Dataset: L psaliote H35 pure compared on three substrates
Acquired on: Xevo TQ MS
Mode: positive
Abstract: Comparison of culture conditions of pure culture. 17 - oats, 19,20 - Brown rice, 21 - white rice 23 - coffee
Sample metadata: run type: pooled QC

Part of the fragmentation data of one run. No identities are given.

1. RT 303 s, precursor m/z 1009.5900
1007.5375 / 100

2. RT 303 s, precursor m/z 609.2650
295.1698 / 2
297.1341 / 1
351.1931 / 1
436.1812 / 1
437.2827 / 1
451.1557 / 1
454.1779 / 1
461.2058 / 3
503.2126 / 2
569.2616 / 1
571.2802 / 24
591.3534 / 1
594.3728 / 1
609.2709 / 100

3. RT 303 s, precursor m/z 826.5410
236.1496 / 26
480.3690 / 35
481.3728 / 11
482.3718 / 3
498.3795 / 100
499.3835 / 32
500.3830 / 5
708.4326 / 12
709.4330 / 5
725.4593 / 58
726.4615 / 30
727.4642 / 7
782.5051 / 13
783.5099 / 8

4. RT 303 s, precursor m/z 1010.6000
337.2727 / 30
1008.5373 / 100

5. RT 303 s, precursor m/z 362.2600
102.0925 / 25
123.1160 / 20
158.0833 / 9
211.1469 / 10
279.1148 / 15
283.2640 / 45
302.1939 / 43
303.1872 / 9
318.1108 / 10
320.2942 / 12
336.2905 / 10
340.3203 / 100
341.3227 / 29
348.2932 / 25

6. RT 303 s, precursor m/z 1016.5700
184.0711 / 23
337.2717 / 100
338.2786 / 24
471.1619 / 12
498.3876 / 17
662.3244 / 15
664.3326 / 11
665.3040 / 11
859.3224 / 14
886.4523 / 12
904.4630 / 11
998.5014 / 24
999.4906 / 29
1014.5513 / 24

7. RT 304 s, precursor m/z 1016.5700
288.1334 / 14
337.2710 / 100
365.1033 / 12
486.1756 / 10
498.3753 / 15
542.3264 / 12
633.2092 / 23
672.2031 / 10
886.3946 / 10
928.3195 / 10
998.4914 / 24
999.4930 / 39
1014.5381 / 21
1016.5841 / 32

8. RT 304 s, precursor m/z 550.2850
95.0489 / 90
137.0598 / 63
166.0850 / 60
274.1432 / 60
276.1603 / 68
354.2063 / 51
396.2183 / 52
420.2170 / 49
438.2302 / 98
464.2068 / 84
516.2767 / 59
532.2675 / 59
533.2954 / 99
534.2839 / 100

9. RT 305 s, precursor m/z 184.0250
60.0818 / 10
86.0961 / 89
87.1001 / 4
98.9850 / 10
100.9573 / 83
101.9591 / 12
102.9548 / 21
104.1061 / 4
104.9549 / 7
125.0003 / 100
141.9828 / 42
143.9810 / 13
166.0629 / 16
168.0955 / 4

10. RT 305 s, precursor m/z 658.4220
127.0304 / 11
185.0975 / 60
186.1048 / 17
199.0240 / 11
230.0907 / 11
351.1853 / 20
528.3699 / 44
541.2704 / 34
542.2708 / 19
596.4220 / 13
614.4355 / 72
615.4373 / 38
628.2520 / 19
658.4199 / 100

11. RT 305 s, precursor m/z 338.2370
95.0862 / 31
133.1020 / 38
237.1028 / 34
282.2792 / 32
283.2636 / 40
296.1558 / 35
296.2600 / 48
298.1428 / 100
298.2998 / 35
299.2337 / 34
300.2300 / 39
301.0719 / 43
301.2129 / 30
303.1903 / 40

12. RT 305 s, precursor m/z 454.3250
160.0768 / 91
161.1067 / 71
315.1732 / 48
353.1715 / 56
395.2717 / 100
413.1893 / 56
426.3192 / 60
435.2942 / 49
436.2093 / 53
436.2573 / 51
436.3106 / 62
438.2749 / 58
438.3036 / 96
439.2871 / 64

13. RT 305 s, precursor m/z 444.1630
188.1243 / 15
245.1649 / 11
247.1800 / 100
248.1839 / 18
251.1217 / 14
279.1145 / 38
358.2598 / 10
398.1786 / 18
402.1395 / 10
426.3144 / 9
426.3404 / 15
426.3703 / 11
427.2964 / 26
428.2997 / 10

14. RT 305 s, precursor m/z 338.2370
107.0863 / 36
237.1019 / 65
265.0964 / 53
277.1158 / 36
283.2657 / 41
296.2611 / 41
298.0815 / 44
298.1400 / 100
299.2206 / 55
299.2587 / 60
300.2794 / 81
301.0735 / 91
321.1875 / 59
323.1273 / 39

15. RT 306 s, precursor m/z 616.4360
236.1488 / 6
237.1513 / 1
480.3678 / 6
481.3684 / 2
498.3779 / 15
499.3844 / 4
500.3864 / 1
574.3000 / 1
584.4134 / 2
585.4213 / 1
616.4423 / 100

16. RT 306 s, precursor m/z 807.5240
236.1497 / 17
480.3697 / 31
481.3735 / 8
498.3804 / 100
499.3835 / 29
500.3859 / 5
690.4216 / 2
707.4496 / 12
708.4524 / 5
709.4587 / 3
764.4986 / 2

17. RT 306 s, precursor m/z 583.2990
236.1523 / 21
245.0601 / 14
289.0524 / 100
290.0583 / 23
382.3304 / 17
419.2761 / 16
479.3073 / 16
480.3712 / 19
498.3810 / 67
499.3811 / 17
539.3254 / 44
541.2191 / 14
565.2938 / 14
566.3047 / 18

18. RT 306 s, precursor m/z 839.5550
236.1499 / 24
480.3698 / 33
481.3730 / 10
498.3775 / 100
499.3821 / 35
708.4344 / 22
709.4387 / 8
722.4464 / 6
725.4576 / 59
726.4622 / 20
739.4749 / 18
740.4839 / 6
796.5194 / 19
797.5272 / 9

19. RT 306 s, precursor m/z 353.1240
156.9774 / 25
170.9964 / 62
172.9885 / 33
197.0483 / 27
213.0535 / 23
222.0991 / 27
225.0457 / 27
239.0587 / 37
241.0513 / 21
252.1187 / 21
281.1023 / 25
283.2638 / 62
286.2024 / 63
340.3190 / 100

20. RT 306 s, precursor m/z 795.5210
236.1501 / 20
454.3519 / 39
455.3515 / 10
472.3631 / 100
473.3670 / 27
480.3707 / 7
498.3842 / 4
664.4081 / 10
681.4348 / 49
682.4295 / 21
683.4471 / 7
752.4809 / 6
752.5096 / 4
780.4765 / 4

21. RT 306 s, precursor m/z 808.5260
236.1494 / 25
237.1529 / 3
480.3693 / 34
481.3716 / 11
498.3799 / 100
499.3826 / 34
500.3858 / 6
690.4208 / 3
707.4479 / 15
708.4510 / 8
709.4586 / 4
764.4929 / 2

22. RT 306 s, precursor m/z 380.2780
144.0995 / 55
195.0576 / 54
251.1169 / 60
251.1795 / 63
279.1160 / 67
280.1147 / 59
291.2131 / 58
340.2460 / 100
340.3189 / 100
348.1216 / 58
351.1934 / 52
359.1725 / 67
361.2860 / 78
362.3032 / 67

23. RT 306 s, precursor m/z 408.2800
253.1907 / 23
255.2321 / 41
283.1711 / 30
312.2909 / 51
323.1992 / 20
324.1488 / 23
334.1616 / 23
335.1725 / 26
366.1594 / 19
369.2554 / 100
370.2610 / 27
389.2825 / 26
390.3319 / 29
392.3023 / 19

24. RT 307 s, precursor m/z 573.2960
165.1301 / 11
307.1988 / 11
381.2562 / 18
411.2147 / 10
441.3105 / 26
513.2769 / 12
531.2572 / 14
532.3043 / 16
547.2082 / 30
547.3521 / 30
557.1910 / 100
557.3364 / 11
558.1846 / 14
558.3525 / 14

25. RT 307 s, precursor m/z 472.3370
144.1021 / 3
236.1499 / 87
237.1526 / 9
454.3529 / 100
455.3564 / 29
456.3586 / 5

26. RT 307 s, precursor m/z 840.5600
236.1494 / 28
480.3687 / 33
481.3712 / 10
498.3792 / 100
499.3826 / 30
500.3848 / 5
708.4327 / 13
709.4352 / 6
725.4587 / 64
726.4614 / 32
727.4645 / 8
796.5199 / 20
797.5228 / 11
798.5261 / 3

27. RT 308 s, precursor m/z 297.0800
195.0548 / 61
196.0594 / 10
197.0995 / 12
225.1226 / 14
239.1449 / 44
239.1778 / 18
251.1170 / 85
252.1224 / 13
267.1755 / 46
268.1797 / 11
269.1274 / 27
279.1127 / 100
280.1128 / 29
281.0491 / 11

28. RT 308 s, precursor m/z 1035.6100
1033.5508 / 100

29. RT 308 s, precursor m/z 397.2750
133.1019 / 9
159.1129 / 13
215.1817 / 21
238.0626 / 9
253.1948 / 66
254.1946 / 12
277.2083 / 9
283.2357 / 14
356.2199 / 100
357.2239 / 25
379.2199 / 10
379.3008 / 40
380.3032 / 18
397.2772 / 26

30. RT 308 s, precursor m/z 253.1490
172.9872 / 56
183.1174 / 61
185.1367 / 71
192.9789 / 91
192.9936 / 70
197.1323 / 69
198.1368 / 75
211.1497 / 85
212.0838 / 68
215.9417 / 64
225.1280 / 100
225.1611 / 79
237.0995 / 62
237.1138 / 81
